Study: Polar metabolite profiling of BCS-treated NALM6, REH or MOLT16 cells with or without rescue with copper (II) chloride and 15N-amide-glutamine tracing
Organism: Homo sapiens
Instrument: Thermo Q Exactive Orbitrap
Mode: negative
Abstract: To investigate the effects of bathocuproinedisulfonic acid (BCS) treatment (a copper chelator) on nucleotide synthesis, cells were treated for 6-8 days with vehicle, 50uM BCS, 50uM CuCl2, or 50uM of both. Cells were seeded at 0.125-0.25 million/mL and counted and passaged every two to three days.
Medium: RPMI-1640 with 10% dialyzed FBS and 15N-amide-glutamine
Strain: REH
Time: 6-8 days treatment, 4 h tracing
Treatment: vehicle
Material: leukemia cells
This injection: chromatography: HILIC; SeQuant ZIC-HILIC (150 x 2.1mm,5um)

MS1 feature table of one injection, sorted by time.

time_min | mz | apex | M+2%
5.95 | 259.966 | 4.3e5 | -
5.97 | 137.106 | 2.3e6 | -
5.97 | 200.014 | 7.4e5 | -
5.97 | 246.006 | 7.1e5 | -
5.97 | 167.989 | 5.2e5 | -
5.97 | 230.996 | 4.3e5 | -
5.99 | 286.972 | 4.9e5 | -
5.99 | 336.020 | 4.4e5 | -
6.00 | 364.991 | 2.7e6 | -
6.00 | 229.977 | 2.1e6 | -
6.00 | 410.960 | 1.4e6 | -
6.00 | 109.042 | 1.2e6 | -
6.00 | 137.037 | 9.5e5 | -
6.00 | 257.956 | 8.5e5 | -
6.00 | 233.978 | 7.1e5 | -
6.00 | 212.019 | 6.0e5 | -
6.00 | 96.960 | 5.4e5 | -
6.00 | 139.031 | 4.8e5 | -
6.00 | 198.987 | 4.8e5 | -
6.02 | 173.027 | 4.6e5 | -
6.02 | 258.029 | 4.5e5 | -
6.04 | 257.874 | 2.3e6 | -
6.04 | 394.758 | 2.2e6 | -
6.04 | 277.944 | 2.0e6 | -
6.04 | 416.948 | 1.9e6 | -
6.04 | 257.960 | 1.6e6 | -
6.04 | 372.958 | 8.3e5 | -
6.04 | 205.975 | 6.7e5 | -
6.04 | 365.995 | 5.7e5 | -
6.04 | 168.014 | 5.4e5 | -
6.04 | 138.945 | 4.8e5 | -
6.04 | 258.025 | 3.9e5 | -
6.06 | 257.952 | 4.2e5 | -
6.07 | 812.921 | 2.4e6 | -
6.07 | 307.004 | 1.6e6 | -
6.07 | 94.996 | 1.2e6 | -
6.07 | 152.986 | 8.7e5 | -
6.07 | 258.008 | 8.4e5 | -
6.07 | 74.025 | 5.9e5 | -
6.07 | 121.031 | 5.7e5 | -
6.07 | 199.992 | 5.0e5 | -
6.07 | 98.025 | 3.9e5 | -
6.09 | 277.991 | 1.1e6 | -
6.09 | 283.264 | 4.0e5 | -
6.09 | 87.997 | 1.9e6 | -
6.09 | 276.017 | 1.4e6 | -
6.09 | 395.995 | 1.1e6 | -
6.09 | 108.005 | 9.2e5 | -
6.09 | 184.024 | 9.0e5 | -
6.09 | 258.012 | 8.8e5 | -
6.09 | 78.906 | 7.8e5 | -
6.09 | 270.043 | 7.8e5 | -
6.09 | 595.982 | 6.1e5 | -
6.09 | 593.982 | 6.1e5 | -
6.09 | 306.843 | 4.9e5 | -
6.09 | 292.966 | 3.3e5 | -
6.09 | 417.951 | 3.1e5 | -
6.12 | 153.994 | 2.6e6 | -
6.12 | 586.993 | 2.4e6 | -
6.12 | 106.997 | 2.3e6 | -
6.12 | 321.985 | 1.6e6 | -
6.12 | 390.038 | 7.9e5 | -
6.12 | 396.934 | 6.1e5 | -
6.12 | 82.996 | 3.9e5 | -
6.12 | 243.991 | 3.2e5 | -
6.14 | 409.044 | 1.6e6 | -
6.14 | 289.038 | 6.5e5 | -
6.14 | 261.990 | 4.4e5 | -
6.14 | 96.960 | 3.2e5 | -
6.17 | 258.095 | 1.4e6 | -
6.17 | 395.179 | 9.7e5 | -
6.17 | 258.025 | 7.9e5 | -
6.17 | 183.001 | 7.5e5 | -
6.17 | 110.027 | 2.1e5 | -
6.19 | 83.025 | 1.5e6 | -
6.19 | 75.009 | 6.3e5 | -
6.19 | 86.025 | 4.1e5 | -
6.21 | 409.044 | 1.8e6 | -
6.21 | 106.042 | 1.9e6 | -
6.21 | 97.041 | 2.7e5 | -
6.24 | 175.026 | 8.8e5 | -
6.24 | 153.990 | 6.6e5 | -
6.24 | 212.019 | 5.3e5 | -
6.24 | 392.037 | 4.0e5 | -
6.24 | 247.978 | 2.2e5 | -
6.26 | 85.030 | 2.8e6 | -
6.26 | 145.016 | 2.6e6 | -
6.26 | 102.020 | 1.7e6 | -
6.26 | 130.024 | 1.3e6 | -
6.26 | 101.025 | 9.6e5 | -
6.26 | 154.059 | 6.8e5 | -
6.26 | 202.988 | 6.2e5 | -
6.26 | 165.998 | 4.5e5 | -
6.26 | 137.037 | 4.3e5 | -
6.26 | 178.988 | 4.3e5 | -
6.26 | 199.992 | 4.1e5 | -
6.29 | 135.032 | 9.3e5 | -
6.29 | 139.025 | 7.2e5 | -
6.29 | 177.980 | 7.1e5 | -
6.29 | 201.003 | 6.7e5 | -
6.29 | 165.042 | 5.2e5 | -
6.29 | 127.005 | 5.1e5 | -
6.29 | 115.005 | 4.9e5 | -
6.29 | 230.009 | 4.3e5 | -
6.29 | 74.025 | 4.1e5 | -
6.29 | 140.992 | 4.0e5 | -
6.29 | 98.025 | 3.6e5 | -
6.29 | 175.977 | 2.4e5 | -
6.31 | 259.971 | 6.2e5 | -
6.31 | 283.264 | 2.6e5 | -
6.31 | 106.997 | 1.2e6 | -
6.31 | 87.009 | 8.4e5 | -
6.31 | 88.004 | 6.1e5 | -
6.31 | 142.016 | 4.5e5 | -
6.31 | 262.983 | 2.7e5 | -
6.34 | 153.994 | 2.3e6 | -
6.34 | 83.014 | 1.4e6 | -
6.34 | 71.014 | 1.3e6 | -
6.34 | 208.987 | 4.1e5 | -
6.34 | 233.977 | 3.1e5 | -
6.36 | 398.956 | 1.6e6 | -
6.36 | 373.022 | 7.2e5 | -
6.36 | 226.997 | 4.9e5 | -
6.36 | 87.884 | 2.5e6 | -
6.36 | 321.985 | 2.5e6 | -
6.36 | 278.984 | 2.0e6 | -
6.36 | 152.986 | 1.4e6 | -
6.36 | 625.950 | 1.3e6 | -
6.36 | 347.027 | 1.2e6 | -
6.36 | 289.038 | 1.0e6 | -
6.36 | 555.021 | 1.0e6 | -
6.36 | 154.997 | 1.0e6 | -
6.36 | 593.982 | 1.0e6 | -
6.36 | 396.934 | 8.7e5 | -
6.36 | 144.004 | 8.2e5 | -
6.36 | 379.979 | 7.7e5 | -
6.36 | 584.977 | 7.5e5 | -
6.36 | 294.994 | 7.4e5 | -
6.36 | 537.011 | 7.4e5 | -
6.36 | 408.047 | 7.3e5 | -
6.36 | 316.040 | 6.3e5 | -
6.36 | 243.991 | 5.8e5 | -
6.36 | 383.047 | 5.7e5 | -
6.36 | 244.008 | 5.6e5 | -
6.36 | 246.024 | 5.5e5 | -
6.36 | 200.014 | 5.5e5 | -
6.36 | 230.996 | 5.3e5 | -
6.36 | 167.989 | 5.3e5 | -
6.36 | 365.995 | 5.2e5 | -
6.36 | 270.043 | 5.1e5 | -
6.36 | 183.989 | 5.0e5 | -
6.36 | 126.970 | 4.0e5 | -
6.36 | 110.026 | 3.6e5 | -
6.40 | 394.753 | 9.3e5 | -
6.40 | 258.090 | 7.0e5 | -
6.40 | 261.219 | 4.3e5 | -
6.40 | 293.177 | 3.1e5 | -
6.40 | 337.014 | 2.1e5 | -
6.41 | 230.009 | 4.4e5 | -
6.41 | 123.017 | 3.8e5 | -
6.41 | 259.971 | 3.7e5 | -
6.41 | 143.109 | 3.2e5 | -
6.41 | 260.969 | 2.7e5 | -
6.41 | 140.992 | 1.9e5 | -
6.43 | 812.921 | 1.9e6 | -
6.43 | 154.016 | 8.3e5 | -
6.43 | 121.031 | 4.0e5 | -
6.43 | 174.003 | 3.1e5 | -
6.43 | 214.996 | 2.7e5 | -
6.43 | 126.021 | 2.1e5 | -
6.46 | 83.025 | 1.6e6 | -
6.46 | 109.042 | 1.1e6 | -
6.46 | 87.997 | 6.3e5 | -
6.46 | 91.030 | 6.0e5 | -
6.46 | 257.960 | 5.0e5 | -
6.46 | 197.979 | 5.0e5 | -
6.46 | 97.041 | 4.5e5 | -
6.46 | 115.005 | 4.0e5 | -
6.46 | 165.998 | 2.9e5 | -
6.46 | 209.031 | 2.7e5 | -
6.46 | 199.023 | 2.4e5 | -
6.46 | 85.005 | 2.4e5 | -
6.46 | 244.008 | 2.3e5 | -
6.48 | 98.743 | 1.6e6 | -
6.48 | 395.167 | 7.5e5 | -
6.48 | 246.024 | 3.2e5 | -
6.48 | 226.997 | 2.7e5 | -
6.48 | 207.052 | 2.3e5 | -
6.48 | 96.960 | 2.2e5 | -
6.48 | 382.982 | 1.8e5 | -
6.48 | 286.920 | 1.5e5 | -
6.51 | 277.944 | 2.3e6 | -
6.51 | 245.972 | 2.1e6 | -
6.51 | 416.948 | 1.8e6 | -
6.51 | 363.997 | 1.6e6 | -
6.51 | 625.950 | 1.6e6 | -
6.51 | 245.982 | 1.4e6 | -
6.51 | 594.979 | 1.4e6 | -
6.51 | 245.016 | 1.4e6 | -
6.51 | 153.994 | 1.2e6 | -
6.51 | 289.038 | 1.1e6 | -
6.51 | 177.042 | 1.0e6 | -
6.51 | 390.038 | 1.0e6 | -
6.51 | 257.872 | 8.7e5 | -
6.51 | 277.990 | 8.1e5 | -
6.51 | 408.048 | 8.0e5 | -
6.51 | 408.059 | 7.9e5 | -
6.51 | 278.984 | 7.7e5 | -
6.51 | 107.993 | 7.0e5 | -
6.51 | 410.960 | 6.7e5 | -
6.51 | 262.989 | 6.4e5 | -
6.51 | 395.994 | 5.8e5 | -
6.51 | 229.978 | 5.6e5 | -
6.51 | 426.955 | 5.1e5 | -
6.51 | 258.095 | 4.8e5 | -
6.51 | 372.959 | 4.6e5 | -
6.51 | 234.970 | 4.5e5 | -
6.51 | 492.934 | 4.1e5 | -
6.51 | 134.009 | 3.8e5 | -
6.51 | 98.025 | 3.7e5 | -
6.51 | 202.988 | 3.6e5 | -
6.51 | 352.016 | 3.3e5 | -
6.51 | 168.014 | 3.2e5 | -
6.51 | 283.265 | 3.1e5 | -
6.51 | 336.020 | 3.1e5 | -
6.51 | 199.992 | 2.9e5 | -
6.51 | 161.037 | 2.8e5 | -
6.51 | 154.982 | 2.8e5 | -
6.51 | 306.845 | 2.8e5 | -
6.51 | 310.978 | 2.7e5 | -
6.51 | 228.997 | 2.7e5 | -
6.51 | 242.177 | 2.0e5 | -
6.51 | 201.998 | 1.9e5 | -
6.53 | 364.991 | 2.7e6 | -
6.53 | 395.180 | 6.4e5 | -
6.53 | 378.970 | 2.5e5 | -
6.53 | 588.991 | 2.3e5 | -
6.53 | 381.989 | 2.1e5 | -
6.53 | 200.999 | 4.9e5 | -
6.53 | 130.016 | 2.7e5 | -
6.53 | 138.972 | 2.6e5 | -
6.53 | 368.010 | 2.3e5 | -
6.55 | 373.022 | 3.5e5 | -
6.58 | 171.016 | 4.4e5 | -
6.58 | 212.985 | 4.3e5 | -
6.58 | 129.057 | 1.7e5 | -
6.60 | 394.987 | 1.7e6 | -
6.60 | 409.044 | 1.5e6 | -
6.60 | 245.016 | 1.2e6 | -
6.60 | 395.175 | 9.6e5 | -
6.60 | 625.950 | 8.4e5 | -
6.60 | 321.985 | 7.3e5 | -
6.60 | 555.020 | 7.1e5 | -
6.60 | 584.977 | 5.6e5 | -
6.60 | 294.994 | 3.0e5 | -
6.63 | 272.003 | 2.2e6 | -
6.63 | 94.996 | 3.6e5 | -
6.63 | 366.971 | 1.9e5 | -
6.65 | 172.024 | 4.3e5 | -
6.65 | 243.986 | 1.9e5 | -
6.65 | 246.986 | 1.7e5 | -
6.65 | 260.969 | 1.7e5 | -
6.68 | 151.982 | 8.5e5 | -
6.68 | 258.978 | 7.3e5 | -
6.68 | 201.993 | 5.1e5 | -
6.68 | 189.993 | 2.9e5 | -
6.68 | 394.916 | 2.5e5 | -
6.68 | 259.971 | 2.1e5 | -
6.68 | 142.016 | 1.9e5 | -
6.70 | 410.960 | 2.7e5 | -
6.70 | 261.220 | 1.6e5 | -
6.70 | 272.003 | 1.3e6 | -
6.70 | 98.743 | 1.0e6 | -
6.70 | 153.994 | 9.5e5 | -
6.70 | 321.985 | 9.4e5 | -
6.70 | 106.997 | 8.8e5 | -
6.70 | 383.047 | 6.6e5 | -
6.70 | 395.179 | 6.2e5 | -
6.70 | 226.997 | 6.0e5 | -
6.70 | 152.986 | 5.4e5 | -
6.70 | 148.995 | 4.9e5 | -
6.70 | 277.997 | 4.5e5 | -
6.70 | 209.031 | 4.4e5 | -
6.70 | 185.970 | 3.9e5 | -
6.70 | 157.125 | 3.3e5 | -
6.70 | 392.038 | 2.9e5 | -
6.70 | 154.998 | 2.7e5 | -
6.70 | 182.996 | 2.4e5 | -
6.70 | 154.982 | 2.1e5 | -
6.72 | 258.089 | 1.7e5 | -
6.73 | 190.037 | 1.5e6 | -
6.73 | 85.030 | 9.9e5 | -
6.73 | 174.985 | 8.3e5 | -
6.73 | 94.981 | 7.5e5 | -
6.73 | 102.020 | 5.4e5 | -
6.73 | 92.026 | 4.4e5 | -
6.73 | 83.014 | 4.0e5 | -
6.73 | 130.024 | 3.4e5 | -
6.73 | 230.009 | 2.2e5 | -
6.75 | 272.003 | 1.5e6 | -
6.75 | 196.980 | 1.4e6 | -
6.75 | 153.994 | 5.5e5 | -
6.75 | 352.971 | 4.6e5 | -
6.75 | 98.025 | 3.6e5 | -
6.75 | 82.041 | 2.2e5 | -
6.77 | 394.939 | 2.7e6 | -
6.77 | 260.993 | 2.6e6 | -
6.77 | 177.042 | 1.3e6 | -
6.77 | 586.993 | 1.2e6 | -
6.77 | 261.981 | 8.6e5 | -
6.77 | 398.956 | 5.0e5 | -
6.77 | 122.026 | 3.9e5 | -
6.77 | 88.004 | 3.8e5 | -
6.77 | 277.944 | 3.1e5 | -
6.77 | 108.005 | 2.5e5 | -
6.77 | 257.874 | 2.4e5 | -
6.77 | 107.993 | 2.3e5 | -
6.77 | 113.001 | 2.1e5 | -
6.77 | 368.010 | 1.9e5 | -
6.80 | 83.025 | 7.2e5 | -
6.82 | 395.940 | 2.4e5 | -
6.82 | 226.997 | 5.1e5 | -
6.82 | 383.047 | 4.3e5 | -
6.82 | 132.058 | 2.8e5 | -
6.82 | 277.996 | 1.9e5 | -
6.82 | 122.038 | 1.6e5 | -
6.85 | 812.921 | 1.7e6 | -
6.85 | 122.993 | 9.3e5 | -
6.85 | 151.982 | 7.0e5 | -
6.85 | 154.964 | 3.3e5 | -
6.85 | 152.986 | 3.2e5 | -
6.85 | 289.038 | 2.6e5 | -
6.85 | 87.997 | 2.2e5 | -
6.85 | 372.959 | 1.8e5 | -
6.85 | 168.014 | 1.8e5 | -
6.87 | 416.948 | 7.9e5 | -
6.87 | 394.760 | 3.9e5 | -
6.87 | 262.989 | 1.8e5 | -
6.87 | 143.109 | 2.9e5 | -
6.87 | 242.177 | 2.6e5 | -
6.87 | 136.042 | 2.4e5 | -
6.90 | 99.009 | 2.0e6 | -
6.90 | 272.003 | 1.4e6 | -
6.90 | 87.009 | 8.7e5 | -
6.90 | 105.021 | 2.6e5 | -
6.90 | 86.025 | 2.0e5 | -
6.90 | 106.997 | 1.6e5 | -
6.92 | 260.993 | 1.8e6 | -
6.92 | 426.938 | 1.3e6 | -
6.92 | 394.993 | 1.0e6 | -
6.92 | 255.234 | 4.9e5 | -
6.92 | 584.978 | 3.5e5 | -
6.92 | 229.978 | 3.2e5 | -
6.92 | 74.025 | 3.1e5 | -
6.92 | 293.176 | 2.6e5 | -
6.92 | 245.972 | 2.6e5 | -
6.92 | 96.960 | 2.5e5 | -
6.92 | 395.946 | 2.4e5 | -
6.92 | 126.021 | 2.0e5 | -
6.92 | 436.046 | 1.9e5 | -
6.92 | 230.009 | 1.8e5 | -
6.92 | 135.022 | 1.7e5 | -
6.95 | 187.023 | 6.8e5 | -
6.95 | 101.025 | 5.7e5 | -
6.95 | 121.031 | 4.0e5 | -
6.95 | 289.038 | 3.1e5 | -
6.95 | 172.027 | 2.4e5 | -
6.95 | 183.014 | 2.3e5 | -
6.95 | 97.041 | 2.1e5 | -
6.95 | 295.885 | 2.0e5 | -
6.95 | 115.042 | 1.6e5 | -
6.95 | 153.990 | 1.6e5 | -
6.95 | 156.003 | 1.6e5 | -
6.95 | 114.021 | 1.5e5 | -
6.97 | 391.034 | 1.3e6 | -
6.97 | 246.024 | 9.6e5 | -
6.97 | 316.040 | 6.0e5 | -
6.97 | 126.988 | 5.7e5 | -
6.97 | 556.024 | 4.9e5 | -
6.97 | 553.005 | 4.7e5 | -
6.97 | 270.043 | 3.7e5 | -
6.97 | 394.923 | 3.0e5 | -
6.97 | 379.979 | 2.8e5 | -
6.97 | 226.998 | 2.7e5 | -
6.97 | 458.903 | 2.7e5 | -
6.97 | 261.011 | 2.5e5 | -
6.97 | 347.027 | 2.4e5 | -
6.97 | 294.994 | 2.3e5 | -
6.97 | 593.979 | 1.9e5 | -
6.97 | 378.970 | 1.9e5 | -
6.97 | 274.998 | 1.9e5 | -
6.97 | 297.884 | 1.8e5 | -
6.97 | 198.006 | 1.7e5 | -
6.97 | 428.932 | 1.6e5 | -
7.02 | 608.975 | 1.8e5 | -
7.04 | 395.955 | 4.2e5 | -
7.07 | 269.040 | 2.5e6 | -
7.07 | 143.000 | 2.4e6 | -
7.07 | 217.021 | 2.2e6 | -
7.07 | 276.988 | 2.1e6 | -
